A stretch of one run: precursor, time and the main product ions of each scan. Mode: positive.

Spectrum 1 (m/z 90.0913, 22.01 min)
moz = 72.081 height = 1.00 | moz = 90.091 height = 0.47 | moz = 70.065 height = 0.12 | moz = 73.084 height = 0.06 | moz = 81.975 height = 0.02

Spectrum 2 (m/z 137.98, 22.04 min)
moz = 95.069 height = 1.00 | moz = 111.064 height = 0.38 | moz = 94.065 height = 0.23 | moz = 97.048 height = 0.22 | moz = 96.958 height = 0.17
moz = 110.061 height = 0.06 | moz = 68.058 height = 0.04 | moz = 97.042 height = 0.04

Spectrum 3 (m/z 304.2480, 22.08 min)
moz = 111.116 height = 1.00 | moz = 69.070 height = 0.73 | moz = 199.168 height = 0.12 | moz = 55.055 height = 0.11 | moz = 53.003 height = 0.06
moz = 83.086 height = 0.03 | moz = 71.049 height = 0.03

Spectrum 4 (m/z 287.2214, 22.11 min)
moz = 69.070 height = 1.00 | moz = 111.116 height = 0.95 | moz = 55.055 height = 0.13 | moz = 53.002 height = 0.06 | moz = 199.171 height = 0.04
moz = 218.161 height = 0.03 | moz = 154.114 height = 0.03 | moz = 73.054 height = 0.02

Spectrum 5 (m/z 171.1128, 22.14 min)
moz = 125.108 height = 1.00 | moz = 171.113 height = 0.86 | moz = 108.080 height = 0.16 | moz = 72.044 height = 0.13 | moz = 111.092 height = 0.11
moz = 57.058 height = 0.10 | moz = 84.081 height = 0.08 | moz = 89.071 height = 0.03 | moz = 94.065 height = 0.02

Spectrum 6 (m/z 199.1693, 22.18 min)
moz = 69.070 height = 1.00 | moz = 111.116 height = 0.71 | moz = 55.055 height = 0.16 | moz = 53.003 height = 0.09 | moz = 56.965 height = 0.03
moz = 83.086 height = 0.02

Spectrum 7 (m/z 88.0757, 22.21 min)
moz = 88.075 height = 1.00 | moz = 70.065 height = 0.59 | moz = 71.049 height = 0.03 | moz = 66.001 height = 0.02 | moz = 68.084 height = 0.02
moz = 53.002 height = 0.02

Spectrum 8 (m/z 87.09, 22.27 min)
moz = 70.065 height = 1.00 | moz = 87.092 height = 0.19 | moz = 53.039 height = 0.11 | moz = 58.065 height = 0.04

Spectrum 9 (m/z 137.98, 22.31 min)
moz = 95.069 height = 1.00 | moz = 111.063 height = 0.42 | moz = 96.957 height = 0.37 | moz = 110.060 height = 0.16 | moz = 97.047 height = 0.15
moz = 121.133 height = 0.11 | moz = 66.042 height = 0.10

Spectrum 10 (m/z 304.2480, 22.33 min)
moz = 111.116 height = 1.00 | moz = 69.070 height = 0.74 | moz = 199.168 height = 0.13 | moz = 55.055 height = 0.11 | moz = 53.002 height = 0.05
moz = 83.086 height = 0.02 | moz = 71.049 height = 0.02

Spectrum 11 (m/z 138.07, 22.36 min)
moz = 138.074 height = 1.00 | moz = 95.069 height = 0.28 | moz = 111.063 height = 0.15 | moz = 96.957 height = 0.15 | moz = 114.968 height = 0.05
moz = 97.048 height = 0.05

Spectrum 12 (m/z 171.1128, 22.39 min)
moz = 125.108 height = 1.00 | moz = 171.113 height = 0.75 | moz = 108.081 height = 0.12 | moz = 72.045 height = 0.11 | moz = 84.081 height = 0.11
moz = 57.058 height = 0.10 | moz = 111.092 height = 0.10 | moz = 154.087 height = 0.05 | moz = 89.071 height = 0.03 | moz = 55.054 height = 0.03

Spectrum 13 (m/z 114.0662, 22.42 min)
moz = 114.066 height = 1.00 | moz = 86.071 height = 0.11 | moz = 86.060 height = 0.03 | moz = 72.044 height = 0.01

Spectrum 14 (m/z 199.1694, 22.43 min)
moz = 69.070 height = 1.00 | moz = 111.116 height = 0.67 | moz = 55.055 height = 0.14 | moz = 53.003 height = 0.08

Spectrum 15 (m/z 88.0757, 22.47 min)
moz = 88.075 height = 1.00 | moz = 70.065 height = 0.59 | moz = 71.049 height = 0.03 | moz = 60.081 height = 0.02 | moz = 53.039 height = 0.02
moz = 71.068 height = 0.02

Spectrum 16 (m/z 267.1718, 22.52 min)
moz = 98.984 height = 1.00 | moz = 212.095 height = 0.45 | moz = 199.168 height = 0.25 | moz = 114.067 height = 0.11 | moz = 111.117 height = 0.06
moz = 116.994 height = 0.04 | moz = 207.159 height = 0.04 | moz = 213.098 height = 0.04 | moz = 74.096 height = 0.04 | moz = 200.175 height = 0.04
moz = 171.113 height = 0.03

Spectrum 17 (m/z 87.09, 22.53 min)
moz = 70.065 height = 1.00 | moz = 87.092 height = 0.17 | moz = 53.039 height = 0.10 | moz = 58.065 height = 0.04

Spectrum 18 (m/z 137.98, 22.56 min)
moz = 96.957 height = 1.00 | moz = 95.069 height = 0.38 | moz = 114.968 height = 0.35 | moz = 111.063 height = 0.33 | moz = 121.890 height = 0.29
moz = 97.047 height = 0.24 | moz = 100.119 height = 0.21

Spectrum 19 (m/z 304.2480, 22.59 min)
moz = 111.116 height = 1.00 | moz = 69.070 height = 0.71 | moz = 199.169 height = 0.14 | moz = 55.054 height = 0.11 | moz = 53.003 height = 0.06
moz = 71.049 height = 0.03

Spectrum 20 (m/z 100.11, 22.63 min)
moz = 100.112 height = 1.00 | moz = 55.055 height = 0.39 | moz = 72.081 height = 0.27 | moz = 83.085 height = 0.12 | moz = 95.968 height = 0.06

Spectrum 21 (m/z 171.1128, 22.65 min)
moz = 125.108 height = 1.00 | moz = 171.113 height = 0.89 | moz = 108.081 height = 0.17 | moz = 111.092 height = 0.13 | moz = 72.045 height = 0.12
moz = 57.058 height = 0.08 | moz = 84.081 height = 0.08 | moz = 154.087 height = 0.06 | moz = 89.071 height = 0.03 | moz = 55.055 height = 0.03

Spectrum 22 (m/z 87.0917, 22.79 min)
moz = 70.065 height = 1.00 | moz = 87.092 height = 0.19 | moz = 53.039 height = 0.12 | moz = 58.065 height = 0.07

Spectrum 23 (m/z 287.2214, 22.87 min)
moz = 69.070 height = 1.00 | moz = 111.117 height = 0.91 | moz = 55.055 height = 0.13 | moz = 53.003 height = 0.06 | moz = 114.130 height = 0.03
moz = 260.921 height = 0.03 | moz = 72.065 height = 0.03

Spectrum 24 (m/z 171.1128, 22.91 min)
moz = 125.108 height = 1.00 | moz = 171.114 height = 0.98 | moz = 111.092 height = 0.11 | moz = 108.081 height = 0.10 | moz = 72.045 height = 0.10
moz = 57.058 height = 0.09 | moz = 84.081 height = 0.07 | moz = 89.071 height = 0.06 | moz = 154.087 height = 0.05 | moz = 55.054 height = 0.04
moz = 80.049 height = 0.02

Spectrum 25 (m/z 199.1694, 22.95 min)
moz = 69.070 height = 1.00 | moz = 111.116 height = 0.67 | moz = 55.054 height = 0.16 | moz = 53.003 height = 0.08 | moz = 83.085 height = 0.05
moz = 158.153 height = 0.02

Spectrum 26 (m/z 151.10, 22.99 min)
moz = 127.996 height = 1.00 | moz = 64.927 height = 0.39 | moz = 89.060 height = 0.11 | moz = 102.989 height = 0.08 | moz = 123.964 height = 0.07
moz = 73.066 height = 0.06 | moz = 121.162 height = 0.05

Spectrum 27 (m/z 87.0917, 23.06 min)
moz = 70.065 height = 1.00 | moz = 87.092 height = 0.17 | moz = 53.039 height = 0.11 | moz = 58.066 height = 0.10

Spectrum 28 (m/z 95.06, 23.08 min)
moz = 53.998 height = 1.00 | moz = 95.060 height = 0.59 | moz = 54.034 height = 0.57 | moz = 68.050 height = 0.08

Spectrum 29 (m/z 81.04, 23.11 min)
moz = 54.034 height = 1.00 | moz = 53.998 height = 0.31

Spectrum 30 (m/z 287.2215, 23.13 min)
moz = 111.116 height = 1.00 | moz = 69.070 height = 0.69 | moz = 55.054 height = 0.10 | moz = 53.002 height = 0.06 | moz = 83.086 height = 0.05
moz = 138.115 height = 0.05 | moz = 113.873 height = 0.04

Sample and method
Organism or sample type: Homo sapiens
Instrument: Q Exactive
Material: urine
Method: pHILIC, Q Exactive, positive mode MS/MS
Extract: chloroform/methanol/water (1:3:1)
Smoking: Smoker
Clinical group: resistant hypertension patients
Data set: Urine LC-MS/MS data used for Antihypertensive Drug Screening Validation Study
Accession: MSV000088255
